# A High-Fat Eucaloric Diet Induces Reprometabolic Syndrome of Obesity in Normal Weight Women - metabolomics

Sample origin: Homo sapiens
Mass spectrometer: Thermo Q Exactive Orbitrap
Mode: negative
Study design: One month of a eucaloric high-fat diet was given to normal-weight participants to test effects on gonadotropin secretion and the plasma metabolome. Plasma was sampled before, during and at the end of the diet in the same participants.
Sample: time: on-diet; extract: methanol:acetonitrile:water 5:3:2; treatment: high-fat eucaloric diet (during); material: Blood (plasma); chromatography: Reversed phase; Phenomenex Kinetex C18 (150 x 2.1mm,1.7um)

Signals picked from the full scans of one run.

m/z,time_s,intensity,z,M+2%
243.072,113,1.0e5,-,-
324.094,113,1.0e5,-,-
142.974,113,9.7e4,-,-
537.239,113,8.3e4,-,-
120.941,113,6.7e4,-,-
648.353,113,6.6e4,-,-
303.073,113,6.1e4,-,-
636.390,113,6.1e4,-,-
329.109,113,5.6e4,-,-
117.932,113,5.6e4,-,-
116.893,113,5.4e4,-,-
736.369,113,5.3e4,-,-
375.043,113,5.3e4,-,-
634.337,114,2.6e5,1,-
180.972,114,2.4e5,-,-
115.075,114,2.4e5,-,-
116.923,114,2.1e5,-,-
626.332,114,1.5e5,1,-
101.059,114,1.1e5,-,-
137.891,114,1.0e5,-,-
595.495,114,1.0e5,1,-
116.922,114,9.4e4,-,-
139.039,114,7.9e4,-,-
678.399,114,7.5e4,-,-
360.067,114,7.2e4,-,-
718.358,114,6.7e4,-,-
74.989,114,6.4e4,-,-
389.237,114,6.0e4,-,-
194.103,114,5.8e4,-,-
688.384,114,5.7e4,-,-
113.060,114,5.6e4,-,-
596.321,114,5.5e4,-,-
145.032,114,5.0e4,-,-
118.931,114,2.5e5,-,-
297.066,114,2.1e5,-,-
704.379,114,2.0e5,1,-
182.988,114,1.9e5,-,-
452.279,114,1.8e5,-,-
595.289,114,1.2e5,-,-
590.311,114,1.1e5,-,-
619.289,114,1.0e5,-,-
113.023,114,7.5e4,-,-
321.174,114,7.4e4,-,-
149.060,114,6.9e4,-,-
134.024,114,6.6e4,-,-
676.348,114,6.1e4,-,-
433.226,114,6.0e4,-,-
720.374,114,5.6e4,-,-
111.044,114,5.3e4,-,-
663.336,114,5.0e4,-,-
686.367,114,4.8e4,-,-
123.044,114,3.7e4,-,-
96.968,114,3.5e4,-,-
279.164,114,3.0e5,-,-
135.894,114,2.4e5,-,-
116.923,114,2.3e5,-,-
211.046,114,2.3e5,-,-
225.062,114,1.9e5,-,-
248.080,114,1.7e5,-,-
551.254,114,1.7e5,-,-
512.300,114,1.5e5,-,-
636.351,114,7.8e4,-,-
194.988,114,7.7e4,-,-
622.337,114,7.0e4,-,-
361.082,114,6.7e4,-,-
379.156,114,5.8e4,-,-
594.342,114,4.8e4,-,-
682.358,114,4.5e4,-,-
206.898,115,6.6e4,-,-
421.187,115,1.5e5,-,-
138.019,115,2.6e5,-,-
116.923,115,1.3e5,-,-
662.332,115,1.3e5,-,-
223.028,115,1.2e5,-,-
650.369,115,1.0e5,-,-
569.366,115,8.0e4,-,-
393.173,115,7.1e4,-,-
155.070,115,6.2e4,-,-
546.321,115,6.0e4,-,-
176.983,115,5.8e4,-,-
253.145,115,5.3e4,-,-
217.854,115,3.6e4,-,-
397.227,116,1.5e5,-,-
291.145,116,1.4e5,-,-
305.033,116,1.1e5,-,-
156.066,116,1.1e5,-,-
241.039,116,8.9e4,-,-
161.913,116,6.3e4,-,-
305.161,116,6.1e4,-,-
449.130,116,6.1e4,-,-
174.954,116,5.3e4,-,-
732.374,116,4.2e4,-,-
323.190,116,8.4e4,-,-
127.014,116,6.7e4,-,-
108.005,116,4.5e4,-,-
131.070,116,4.2e4,-,-
165.055,116,4.0e4,-,-
305.216,116,1.3e5,-,-
261.026,116,1.0e5,-,-
162.099,116,1.0e5,-,-
720.898,116,8.8e4,2,-
299.260,116,8.4e4,-,-
253.094,116,7.6e4,-,-
279.124,116,7.4e4,-,-
255.160,116,7.3e4,-,-
151.039,117,1.4e5,-,-
183.102,117,8.9e4,-,-
421.226,117,8.8e4,-,-
473.349,117,7.9e4,-,-
597.305,117,7.0e4,-,-
856.503,117,5.6e4,-,-
99.005,117,5.1e4,-,-
349.205,117,3.9e4,-,-
367.216,117,6.0e4,-,-
295.086,117,5.7e4,-,-
608.357,117,3.9e4,-,-
407.208,118,2.3e5,-,-
273.135,118,6.2e4,-,-
405.192,118,5.7e4,-,-
201.149,118,3.2e5,1,-
800.935,118,1.4e5,2,-
337.206,118,1.4e5,-,-
307.195,118,1.2e5,-,-
588.332,118,1.1e5,1,-
251.113,118,7.1e4,-,-
263.129,118,7.0e4,-,-
329.161,118,6.9e4,-,-
504.309,118,6.1e4,-,-
602.348,118,5.9e4,-,-
327.218,118,4.9e4,-,-
195.102,118,4.5e4,-,-
222.121,118,2.7e5,-,-
208.105,118,2.5e5,1,-
506.289,118,2.2e5,1,-
297.120,118,1.6e5,-,-
125.023,118,8.3e4,-,-
284.104,118,7.0e4,-,-
329.198,118,6.0e4,-,-
329.234,118,4.3e4,-,-
150.001,119,2.8e5,-,-
199.133,119,2.8e5,-,-
747.567,119,2.6e5,1,-
854.499,119,2.1e5,1,-
528.310,119,1.8e5,1,-
419.248,119,1.7e5,-,-
580.326,119,1.4e5,1,-
695.466,119,1.1e5,-,-
638.368,119,1.1e5,-,-
225.113,119,8.7e4,-,-
381.232,119,7.2e4,-,-
329.289,119,6.9e4,-,-
169.086,119,6.3e4,-,-
99.007,119,4.7e4,-,-
300.102,119,4.6e4,-,-
353.217,119,4.3e4,-,-
255.124,119,3.7e4,-,-
576.295,119,9.9e4,-,-
664.383,119,6.6e4,-,-
633.323,119,6.5e4,-,-
211.134,119,5.8e4,-,-
620.358,119,4.2e4,-,-
291.164,119,4.1e4,-,-
632.319,120,2.0e5,-,-
152.034,120,1.7e5,-,-
417.232,120,1.0e5,-,-
761.582,120,7.6e4,-,-
680.379,120,7.5e4,-,-
720.410,120,6.8e4,-,-
636.262,120,6.3e4,-,-
183.175,120,5.1e4,-,-
646.336,120,5.0e4,-,-
420.251,120,4.3e4,-,-
604.363,120,4.1e4,-,-
546.283,120,3.9e4,-,-
499.127,120,3.6e4,-,-
183.934,120,3.2e4,-,-
116.961,120,3.0e4,-,-
293.176,120,3.0e5,1,-
473.283,120,1.0e5,-,-
526.315,120,9.5e4,-,-
211.127,120,8.4e4,-,-
343.071,120,8.1e4,-,-
540.331,120,7.4e4,-,-
694.395,120,6.9e4,-,-
652.384,120,6.1e4,-,-
355.249,120,5.8e4,-,-
501.283,120,5.8e4,-,-
373.242,120,5.4e4,-,-
696.470,120,5.0e4,-,-
590.348,120,4.7e4,-,-
403.235,120,4.2e4,-,-
299.198,121,8.8e4,-,-
745.552,121,5.0e4,-,-
419.230,121,3.7e4,-,-
283.192,121,2.4e5,1,-
257.176,121,1.7e5,-,-
199.170,121,9.1e4,-,-
497.129,121,7.1e4,-,-
281.140,121,6.7e4,-,-
483.246,121,5.9e4,-,-
579.089,121,4.6e4,-,-
257.140,121,4.5e4,-,-
295.228,121,3.9e4,-,-
272.187,121,3.8e4,-,-
277.145,121,8.6e4,-,-
227.129,121,2.9e4,-,-
142.019,122,6.1e4,-,-
197.118,122,4.0e4,-,-
270.208,122,1.6e5,-,-
73.028,122,1.4e5,-,-
506.326,122,1.1e5,-,-
521.119,122,5.5e4,-,-
552.274,122,4.3e4,-,-
359.245,122,4.2e4,-,-
305.180,122,4.2e4,-,-
625.356,122,4.1e4,-,-
762.582,122,3.7e4,-,-
195.139,122,3.7e4,-,-
125.096,122,5.7e4,-,-
209.118,123,2.8e5,1,-
297.047,123,1.8e5,-,-
153.091,123,1.8e5,-,-
343.213,123,1.2e5,-,-
167.107,123,1.1e5,-,-
507.157,123,8.5e4,-,-
160.935,123,7.2e4,-,-
315.058,123,6.1e4,-,-
560.300,123,4.7e4,-,-
708.411,123,4.7e4,-,-
257.133,123,4.6e4,-,-
722.425,123,3.8e4,-,-
503.109,123,2.4e5,1,22
500.279,123,2.0e5,-,-
215.051,123,1.9e5,-,-
105.018,123,1.1e5,-,-
524.148,123,1.0e5,-,-
191.107,123,9.2e4,-,-
248.961,123,8.9e4,-,-
425.131,123,8.4e4,-,-
101.932,123,7.3e4,-,-
311.118,123,6.9e4,-,-
223.134,123,6.5e4,-,-
145.923,123,5.6e4,-,-
268.192,123,5.5e4,-,-
181.123,123,5.5e4,-,-
613.335,123,5.2e4,-,-
319.195,123,4.3e4,-,-
599.322,123,3.9e4,-,-
624.353,123,1.2e5,-,-
269.176,123,7.3e4,-,-
87.839,123,6.3e4,-,-
72.992,123,3.6e4,-,-
721.482,124,5.8e4,-,-
437.291,125,2.2e5,1,-
422.258,125,7.1e4,-,-
237.150,125,7.0e4,-,-
451.307,125,6.8e4,-,-
666.400,125,4.4e4,-,-
285.066,125,2.0e5,-,-
224.027,125,1.4e5,-,-
612.332,125,1.3e5,-,-
404.256,125,1.2e5,-,-
538.316,125,9.9e4,-,-
885.551,125,9.8e4,1,-
371.139,125,8.3e4,-,-
448.168,125,8.3e4,-,-
225.025,125,8.2e4,-,-
87.839,125,7.8e4,-,-
155.107,125,7.7e4,-,-
858.527,125,7.4e4,-,-
91.021,125,6.6e4,-,-
221.067,125,4.9e4,-,-
286.087,125,4.5e4,-,-
567.125,125,4.0e4,-,-
213.149,125,2.3e5,-,-
359.263,125,1.4e5,1,-
501.111,125,1.3e5,-,-
102.955,125,8.7e4,-,-
299.187,125,7.3e4,-,-
286.203,125,7.2e4,-,-
291.161,125,6.6e4,-,-
371.226,125,6.4e4,-,-
230.105,125,6.2e4,-,-
391.234,125,6.1e4,-,-
168.989,125,4.6e4,-,-
333.210,125,4.5e4,-,-
137.054,125,3.9e4,-,-
87.044,126,9.0e4,-,-
826.561,126,7.6e4,1,-
375.258,126,5.0e4,-,-
225.149,126,3.6e4,-,-
281.176,126,3.5e4,-,-
365.183,126,1.1e5,-,-
804.569,126,6.4e4,-,-
164.950,126,5.1e4,-,-
859.532,126,4.8e4,-,-
436.284,126,4.7e4,-,-
742.539,126,3.9e4,-,-
282.208,126,2.6e5,1,-
419.284,126,2.5e5,-,-
406.272,126,2.2e5,-,-
421.263,126,1.7e5,-,-
271.192,126,1.3e5,-,-
497.168,126,9.7e4,-,-
817.582,126,7.3e4,-,-
887.566,126,6.4e4,-,-
197.191,126,4.6e4,-,-
367.199,126,4.4e4,-,-
395.239,126,3.8e4,-,-
468.192,127,2.2e5,1,-
357.247,127,1.1e5,-,-
828.577,127,1.1e5,-,-
239.165,127,9.0e4,-,-
698.514,127,4.8e4,-,-
149.082,127,9.1e4,-,-
123.066,127,5.2e4,-,-
152.082,127,4.6e4,-,-
94.003,128,4.6e4,-,-
101.034,128,4.4e4,-,-
193.123,128,1.7e5,-,-
219.102,128,9.0e4,-,-
207.139,128,5.6e4,-,-
357.229,128,5.2e4,-,-
371.067,128,6.1e4,-,-
469.266,128,5.5e4,-,-
347.226,128,4.6e4,-,-
738.509,128,3.8e4,-,-
243.197,129,1.9e5,-,-
247.134,129,9.7e4,-,-
205.123,129,7.8e4,-,-
420.287,129,7.0e4,-,-
502.295,129,4.7e4,-,-
119.034,129,2.2e5,-,-
211.134,129,1.7e5,-,-
421.148,129,1.6e5,-,-
277.145,129,1.4e5,-,-
420.154,129,1.1e5,-,-
353.184,129,8.7e4,-,-
421.300,129,6.5e4,-,-
241.217,129,6.4e4,-,-
829.580,129,6.0e4,-,-
405.250,129,4.8e4,-,-
479.119,129,4.7e4,-,-
459.203,129,2.8e5,-,-
417.268,129,2.0e5,1,-
451.307,129,1.9e5,-,-
309.208,129,1.7e5,-,-
407.284,129,1.6e5,-,-
433.152,129,1.5e5,1,-
776.552,129,1.5e5,-,-
473.219,129,1.4e5,1,-
816.578,129,1.3e5,-,-
467.251,129,1.2e5,-,-
521.389,129,1.1e5,-,-
339.236,129,1.1e5,-,-
281.249,129,1.0e5,-,-
724.530,129,8.9e4,-,-
435.278,129,7.3e4,-,-
839.543,129,7.3e4,-,-
506.137,129,7.2e4,-,-
361.279,129,7.0e4,-,-
492.283,129,6.8e4,-,-
435.241,129,5.9e4,-,-
213.186,129,5.5e4,-,-
502.112,129,5.3e4,-,-
481.266,129,5.2e4,-,-
347.263,129,4.4e4,-,-
698.514,129,4.2e4,-,-
261.150,129,4.0e4,-,-
593.374,129,3.6e4,-,-
286.083,130,3.9e4,-,-
229.181,130,2.9e5,-,-
241.181,130,2.3e5,-,-
225.111,130,8.9e4,-,-
129.975,130,6.7e4,-,-
194.988,130,5.5e4,-,-
297.207,130,5.1e4,-,-
285.207,130,2.1e5,-,-
431.177,130,1.6e5,-,-
504.164,130,1.1e5,-,-
460.207,130,9.4e4,-,-
505.161,130,4.8e4,-,-
371.244,131,7.4e4,-,-
360.276,131,6.8e4,-,-
474.880,131,6.6e4,-,-
327.218,131,5.9e4,-,-
249.150,131,5.0e4,-,-
233.155,131,4.5e4,-,-
91.021,131,1.8e5,-,-
748.527,131,1.8e5,-,-
87.839,131,1.2e5,-,-
225.149,131,6.9e4,-,-
87.951,131,6.3e4,-,-
230.184,131,5.7e4,-,-
751.549,131,4.3e4,-,-
297.048,132,1.1e5,-,-
793.551,132,8.7e4,-,-
315.076,132,3.1e5,-,-
253.181,132,1.2e5,-,-
359.085,132,1.0e5,-,-
